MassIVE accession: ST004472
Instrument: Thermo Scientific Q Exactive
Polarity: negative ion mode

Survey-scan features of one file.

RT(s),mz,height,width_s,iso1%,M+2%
522,189.041,6.5e4,57,-,-
524,89.051,8.9e4,22,-,-
524,185.043,7.7e4,9,-,-
525,141.070,7.5e4,12,-,-
525,180.041,5.2e4,75,-,-
527,121.944,1.6e5,136,-,-
527,103.006,1.3e5,10,-,-
527,161.035,8.0e4,113,-,-
527,108.937,4.3e4,42,-,-
528,150.948,6.8e4,60,-,-
528,176.981,4.6e4,54,-,-
528,180.926,4.3e4,16,-,-
529,123.988,7.4e4,39,-,-
531,140.963,7.5e4,12,-,-
531,206.045,6.0e4,12,-,-
531,125.854,5.4e4,9,-,-
532,128.035,2.6e5,16,-,-
532,132.982,6.8e4,42,-,-
532,181.009,6.7e4,36,-,-
532,90.971,5.5e4,33,-,-
532,84.045,5.1e4,14,-,-
534,140.963,8.0e4,30,-,-
534,125.855,5.8e4,20,-,-
534,157.872,5.5e4,55,-,-
535,172.117,1.4e5,11,-,-
535,143.021,5.5e4,64,-,-
535,112.015,5.5e4,104,-,-
537,105.989,3.6e5,80,-,-
537,236.953,1.0e5,59,-,-
537,307.067,5.4e4,6,-,-
537,283.023,5.2e4,8,-,-
537,195.906,4.6e4,53,-,-
538,285.085,3.6e5,11,17,-
538,235.072,2.0e5,10,-,-
538,199.170,1.9e5,137,15,-
538,225.064,1.7e5,13,-,-
538,112.985,1.4e5,108,-,-
538,72.009,8.2e4,80,-,-
538,131.071,6.5e4,25,-,-
538,412.125,4.6e4,13,-,-
